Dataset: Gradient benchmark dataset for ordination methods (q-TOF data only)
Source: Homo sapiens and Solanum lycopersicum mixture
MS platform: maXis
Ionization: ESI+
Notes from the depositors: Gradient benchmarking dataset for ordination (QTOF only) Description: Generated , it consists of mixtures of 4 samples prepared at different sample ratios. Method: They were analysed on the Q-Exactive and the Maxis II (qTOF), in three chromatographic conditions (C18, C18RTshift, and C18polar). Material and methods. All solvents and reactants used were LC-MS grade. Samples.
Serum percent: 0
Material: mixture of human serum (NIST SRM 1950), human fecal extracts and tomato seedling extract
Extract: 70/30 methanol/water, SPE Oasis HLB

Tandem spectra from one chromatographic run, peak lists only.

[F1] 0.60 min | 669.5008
95.053	6
171.958	5
269.936	6
351.960	7
540.007	33
558.018	6
582.023	10
602.014	18
622.029	100
623.031	16

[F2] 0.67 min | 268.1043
91.056	4
112.113	7
123.044	17
124.049	4
136.061	100
137.049	9
137.063	11
165.055	6
222.111	7

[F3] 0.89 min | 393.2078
245.936	4
268.990	3
277.112	3
282.083	3
313.006	3
325.240	4
347.192	4
353.958	5
373.968	4
393.208	100

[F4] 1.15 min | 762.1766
133.045	7
303.053	13
347.059	7
463.141	100
464.148	7
503.044	6
631.090	6
649.087	5
677.958	7
695.973	5

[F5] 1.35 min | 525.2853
107.089	5
289.079	5
525.289	100

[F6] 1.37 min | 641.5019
455.987	10
518.005	14
537.975	9
539.998	8
541.993	11
582.015	20
602.023	100
603.024	11
619.970	10
637.971	8

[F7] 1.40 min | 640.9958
333.063	6
339.219	8
455.993	6
518.006	8
539.998	6
562.009	7
582.014	9
602.018	100
603.024	10
619.964	6

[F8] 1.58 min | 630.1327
158.997	10
219.018	18
303.049	100
304.055	22
325.032	15
331.101	59
340.996	13
377.015	21
395.028	10
503.047	12

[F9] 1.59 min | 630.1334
201.007	16
219.018	30
303.049	100
304.054	22
324.023	11
325.035	15
331.100	84
377.015	32
395.029	16
485.036	12

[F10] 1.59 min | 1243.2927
303.049	16
633.143	100
634.146	28
635.149	6

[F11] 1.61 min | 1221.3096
303.050	100
304.053	17
465.104	11

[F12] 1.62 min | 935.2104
129.053	8
219.017	8
303.049	100
304.053	20
419.023	7
476.077	10
630.144	12
631.107	10
649.108	46
650.111	14

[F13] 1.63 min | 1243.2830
303.050	12
629.047	6
633.141	100
634.143	32
635.150	6

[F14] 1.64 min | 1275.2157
303.045	10
519.020	52
520.020	16
521.025	10
633.140	14
658.004	100
659.005	48
660.011	14
665.078	28
666.083	13

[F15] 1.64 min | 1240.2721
303.051	22
633.142	100
634.144	22

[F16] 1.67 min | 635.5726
303.047	28
324.030	7
325.033	14
331.098	79
332.101	15
377.021	19
395.027	19
622.029	61
623.029	12
633.140	100

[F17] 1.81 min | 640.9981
150.092	8
219.153	9
222.113	19
293.183	18
455.991	10
518.008	10
582.008	10
602.024	100
603.021	16
639.344	22

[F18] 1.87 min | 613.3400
83.052	5
136.076	6
303.050	61
304.053	7
334.158	7
337.190	4
613.342	100

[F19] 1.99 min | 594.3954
149.097	8
255.213	48
256.213	16
273.216	7
435.273	22
436.277	7
576.389	100
577.389	37
578.391	10
594.401	13

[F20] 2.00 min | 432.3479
161.132	27
255.113	7
255.206	27
256.212	19
273.122	14
273.221	85
274.224	11
385.314	11
414.335	100
415.335	28

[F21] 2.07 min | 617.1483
308.030	9
331.101	41
332.100	9
393.968	10
455.991	14
475.993	9
477.993	9
540.008	40
558.019	23
617.146	100

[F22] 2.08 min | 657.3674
87.054	5
147.047	7
313.020	5
323.089	16
435.159	5
641.024	7
657.366	100

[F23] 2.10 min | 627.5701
287.052	23
325.004	12
361.028	37
379.035	18
540.007	11
560.027	11
622.029	100
623.042	13
624.033	60
625.036	43

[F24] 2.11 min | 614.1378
158.993	10
287.054	100
288.061	16
303.047	9
308.030	24
309.037	29
331.101	94
361.029	28
362.028	9
379.033	11

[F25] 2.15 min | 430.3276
112.077	15
123.115	10
159.067	14
216.124	34
271.204	7
273.055	7
273.127	14
412.322	100
413.324	25
414.341	18

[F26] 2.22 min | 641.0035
455.981	6
518.019	6
562.018	7
582.021	7
601.954	9
602.023	100
603.024	18
619.963	8
622.021	7
637.992	5

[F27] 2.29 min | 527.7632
97.028	8
112.074	6
115.041	8
127.038	8
133.051	5
145.053	7
169.050	5
414.338	100
415.339	33
416.344	5

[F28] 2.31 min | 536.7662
112.076	14
414.336	15
415.341	5
457.206	5
527.764	100
528.264	53
528.765	18
529.266	5

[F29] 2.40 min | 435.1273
161.129	5
231.066	100
232.067	21
273.076	54
273.219	13
274.078	5
414.341	8
415.333	9

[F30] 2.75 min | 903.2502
145.051	7
177.053	51
245.081	11
255.208	8
287.055	100
288.058	23
291.084	20
309.094	8
900.493	27
901.495	16

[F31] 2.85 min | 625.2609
393.970	4
477.990	6
540.007	15
541.009	4
558.019	5
622.029	100
623.033	34

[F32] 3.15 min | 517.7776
97.028	6
127.039	6
145.049	10
161.132	7
255.210	15
273.221	7
398.342	4
416.351	100
417.355	30
418.358	5

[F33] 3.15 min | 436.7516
161.132	11
255.211	11
273.221	11
398.342	7
416.352	100
417.355	31
418.357	5

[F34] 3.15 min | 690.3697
115.039	6
145.049	13
163.060	8
255.210	8
295.103	6
416.352	41
417.355	13
578.405	100
579.409	35
580.411	8

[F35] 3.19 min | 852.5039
850.494	13
852.509	100

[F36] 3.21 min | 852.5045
850.494	5
852.510	100

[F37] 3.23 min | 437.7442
97.027	6
109.027	4
145.049	10
159.068	5
161.132	16
255.214	19
273.218	8
398.339	24
416.352	100
417.355	32

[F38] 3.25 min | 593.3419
89.058	19
133.084	32
177.112	29
344.175	22
345.180	92
346.185	16
468.250	100
469.253	22
470.264	48
574.407	20

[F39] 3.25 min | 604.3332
89.059	13
133.087	12
177.116	14
255.211	15
339.218	16
405.261	14
517.356	11
546.388	14
601.335	10
604.337	100

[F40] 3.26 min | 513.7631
115.040	5
145.103	5
161.134	18
255.211	9
416.352	12
417.355	8
442.201	5
449.125	7
504.762	7
513.767	100

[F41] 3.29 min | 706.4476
134.998	1
245.072	1
399.099	1
416.356	1
602.030	1
622.029	1
643.956	1
644.019	1
704.438	6
706.450	100

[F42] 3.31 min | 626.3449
478.990	4
541.009	11
542.010	5
622.027	5
623.031	100
624.033	37
626.348	15

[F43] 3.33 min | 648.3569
89.061	9
133.086	22
144.075	6
166.090	5
177.113	18
221.135	5
305.154	5
645.860	7
646.357	7
648.364	100

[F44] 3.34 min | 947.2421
207.064	34
301.033	40
303.086	13
353.027	12
479.096	12
485.073	20
621.116	21
622.119	11
639.130	100
640.135	31

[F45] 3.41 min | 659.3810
89.059	20
131.073	10
133.085	61
134.087	13
177.058	10
177.111	100
221.139	19
283.177	9
463.249	10
602.029	10

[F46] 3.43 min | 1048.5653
91.040	3
145.047	7
209.087	3
592.423	3
616.156	2
622.016	4
670.864	2
799.119	3
1048.560	100

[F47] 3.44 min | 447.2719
128.070	19
129.073	4
133.084	9
161.131	6
430.330	100
431.332	24

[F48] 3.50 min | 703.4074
89.060	25
131.066	13
133.084	100
177.111	61
221.139	27
222.140	11
265.168	14
331.180	11
622.029	14
644.000	13

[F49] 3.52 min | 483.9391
89.058	23
102.065	17
133.085	100
134.089	22
177.111	67
251.077	18
277.093	19
349.184	22
393.209	29
481.262	36

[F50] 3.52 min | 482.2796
89.059	24
133.085	100
177.110	42
221.136	13
233.071	11
251.079	14
305.158	12
349.182	22
393.208	19
437.237	17

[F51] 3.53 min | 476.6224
87.045	22
89.059	45
98.975	11
102.070	11
117.089	15
131.068	13
133.084	100
135.099	9
159.100	11
177.112	35

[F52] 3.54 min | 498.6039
133.085	100
177.110	85
189.045	42
207.051	69
218.097	54
233.069	67
251.082	84
277.096	70
496.602	46
498.599	40

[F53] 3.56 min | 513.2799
133.085	64
177.113	41
207.055	21
221.140	23
233.070	33
251.077	41
277.096	31
511.279	36
511.608	44
513.282	100

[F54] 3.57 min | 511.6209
133.085	100
177.112	99
188.102	35
207.056	35
218.098	38
221.138	29
233.071	24
251.079	42
277.096	49
321.121	33

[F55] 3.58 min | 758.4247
89.057	3
133.085	8
166.091	4
177.113	11
188.103	3
221.137	4
755.442	3
755.919	4
756.401	3
758.426	100

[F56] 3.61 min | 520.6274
89.060	35
133.085	82
144.077	38
152.059	16
174.071	29
177.111	100
221.138	34
251.082	16
349.179	13
437.232	13

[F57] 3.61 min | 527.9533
133.084	20
177.111	17
207.055	12
233.068	14
251.079	13
277.097	13
525.284	12
525.950	31
526.285	36
527.955	100

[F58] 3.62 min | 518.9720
89.060	25
133.085	100
144.077	24
174.073	15
177.112	68
221.136	14
277.091	13
287.145	15
375.198	15
393.210	15

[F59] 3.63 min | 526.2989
89.059	32
133.085	100
144.077	30
177.112	81
189.043	31
196.087	23
207.054	37
233.070	20
240.112	24
251.078	49

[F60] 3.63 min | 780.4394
89.057	9
120.082	7
133.084	32
144.077	13
177.111	26
181.044	6
188.100	12
221.136	13
622.029	9
780.443	100

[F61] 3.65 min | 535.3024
89.060	30
133.085	100
144.078	19
166.089	14
177.112	88
188.104	32
199.095	16
221.135	39
481.259	14
525.288	14

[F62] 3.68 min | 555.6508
133.085	100
144.076	57
166.092	36
177.112	88
182.060	28
188.103	31
196.085	22
210.116	20
221.141	30
277.095	25

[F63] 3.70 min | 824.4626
89.061	8
133.085	33
177.059	10
177.112	21
188.107	6
221.134	7
232.122	6
243.119	5
821.446	6
824.461	100

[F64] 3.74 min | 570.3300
89.059	28
133.084	100
144.078	26
166.091	15
177.111	63
188.105	16
221.139	19
251.077	13
437.233	15
481.258	15

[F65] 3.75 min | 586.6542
133.085	21
144.076	11
166.089	12
177.112	15
188.103	12
221.135	6
558.011	10
584.649	26
584.988	22
586.659	100

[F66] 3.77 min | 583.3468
89.062	17
133.085	91
144.074	28
177.112	100
188.104	18
210.114	13
221.139	32
283.175	16
437.232	21
558.017	24

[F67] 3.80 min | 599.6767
89.061	14
133.085	100
138.032	22
144.076	33
166.089	21
177.112	89
188.103	28
210.118	20
221.137	26
232.132	15

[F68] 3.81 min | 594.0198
89.061	33
102.067	15
131.069	9
133.085	100
144.077	6
155.097	7
177.111	41
178.111	7
221.141	14
243.118	7

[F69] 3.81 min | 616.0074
89.057	18
133.085	41
144.077	29
166.090	11
177.113	37
188.105	32
221.140	14
614.006	25
614.342	19
616.008	100

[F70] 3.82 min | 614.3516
89.061	15
133.085	100
144.076	54
166.090	44
177.112	83
188.104	54
199.092	18
210.117	29
221.139	42
283.179	16

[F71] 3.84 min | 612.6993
89.060	29
117.091	15
133.085	100
134.090	23
166.089	13
175.092	12
177.111	90
178.114	20
188.105	16
221.139	18

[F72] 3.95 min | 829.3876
109.074	7
222.157	8
250.154	100
251.157	16
310.189	15
329.148	7
338.187	23
356.190	25
357.196	9
829.390	22

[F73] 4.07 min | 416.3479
133.098	29
147.115	30
161.131	100
209.105	31
255.213	43
256.217	27
273.217	52
331.210	32
398.348	38
399.344	36

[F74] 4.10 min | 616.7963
137.064	60
147.116	81
167.073	58
177.055	84
180.100	71
339.234	52
477.997	59
539.999	73
558.026	71
616.792	100

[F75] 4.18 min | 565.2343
167.076	5
177.049	4
191.067	8
247.084	5
263.068	11
265.105	5
291.064	100
292.070	13
293.082	5
428.149	20

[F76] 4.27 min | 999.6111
187.144	44
201.163	46
235.132	74
391.297	36
409.306	29
435.294	27
437.304	100
453.301	31
455.316	50
481.296	32

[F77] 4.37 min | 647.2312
269.131	4
325.095	5
337.126	5
427.145	4
468.142	4
479.182	4
484.176	4
597.274	4
645.385	5
647.240	100

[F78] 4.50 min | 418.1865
119.047	7
130.066	22
149.021	5
181.046	6
243.088	5
244.095	100
245.096	8
289.127	43
290.133	11
416.352	12

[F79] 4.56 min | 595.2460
121.065	13
147.045	21
235.072	9
267.103	20
277.085	35
293.082	38
295.096	100
296.101	25
321.077	44
322.087	11

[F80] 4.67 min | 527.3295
86.098	6
109.066	6
133.103	7
145.087	6
209.081	7
225.076	6
267.118	6
323.092	9
525.264	13
527.336	100

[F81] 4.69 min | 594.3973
107.086	24
144.101	21
277.084	40
295.097	83
304.135	38
306.156	100
307.159	21
321.074	86
432.183	26
594.401	56

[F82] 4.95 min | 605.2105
161.135	6
255.211	21
273.218	7
315.050	24
339.219	6
479.117	8
480.129	100
481.134	28
482.136	6
605.214	12

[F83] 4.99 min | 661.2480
337.201	7
559.172	5
559.222	22
560.212	10
587.228	6
602.025	5
619.238	100
620.243	62
621.242	17
661.252	24

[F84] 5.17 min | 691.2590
540.006	7
601.225	9
602.045	9
617.223	7
622.030	5
632.253	9
659.236	6
661.251	5
676.246	6
691.262	100

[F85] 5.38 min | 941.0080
129.101	10
187.077	7
187.108	100
188.109	15
210.094	6
259.090	5
298.137	8
499.285	9
553.311	6
720.371	5

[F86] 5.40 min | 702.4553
184.073	7
280.262	12
281.265	4
298.278	19
299.273	6
316.284	100
317.287	16
409.164	5
644.017	6

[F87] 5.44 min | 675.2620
555.196	5
556.190	3
573.196	3
643.246	3
644.243	5
645.247	4
660.244	18
661.244	10
662.251	4
675.265	100

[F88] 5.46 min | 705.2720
306.127	8
307.137	9
350.147	7
615.245	12
631.215	8
643.997	7
647.259	6
673.243	11
691.253	7
705.276	100

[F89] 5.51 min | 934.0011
129.102	14
187.108	100
188.109	11
200.139	4
209.090	7
298.136	4
316.152	6
428.251	4
499.294	7
607.265	6

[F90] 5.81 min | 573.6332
158.994	72
177.005	61
289.144	100
290.147	40
293.052	58
294.060	35
305.114	42
307.157	93
540.005	38
572.027	51

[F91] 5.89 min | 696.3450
228.059	11
261.220	31
262.224	9
277.137	30
335.252	11
353.269	10
358.164	100
358.663	30
359.166	9
537.301	57

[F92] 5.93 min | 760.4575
137.057	8
184.071	9
185.079	5
203.100	6
292.171	6
398.240	18
399.250	5
721.955	6
739.931	5
760.461	100

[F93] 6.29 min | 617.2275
264.969	19
282.980	31
283.020	49
300.991	26
317.178	33
335.185	19
337.275	22
391.216	8
540.011	9
617.231	100

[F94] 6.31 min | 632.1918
331.143	11
332.143	14
333.149	100
334.154	27
335.258	19
363.250	11
371.983	27
372.987	20
407.187	11
473.198	13

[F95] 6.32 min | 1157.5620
209.012	8
243.210	22
261.220	100
262.222	17
335.260	15
337.270	13
353.268	68
354.271	12
561.270	62
562.275	17

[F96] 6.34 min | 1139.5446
123.115	9
131.086	8
155.071	8
190.999	8
261.218	15
335.258	15
336.261	7
561.276	100
562.277	30
563.288	7

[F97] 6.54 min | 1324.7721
255.213	8
261.217	8
273.224	11
398.340	16
405.265	9
416.352	59
417.357	29
423.273	8
838.619	16
1324.781	100

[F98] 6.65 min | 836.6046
109.103	5
157.104	4
243.212	5
253.197	14
254.203	5
255.210	4
271.211	4
396.323	5
818.609	9
836.603	100

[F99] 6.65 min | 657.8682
123.119	9
239.236	59
240.243	9
257.248	13
313.274	100
314.270	18
331.188	7
351.180	7
622.021	8
657.875	15

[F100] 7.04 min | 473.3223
165.084	7
178.049	8
196.060	22
201.162	8
237.219	5
299.262	9
311.252	5
313.272	8
433.236	7
473.325	100
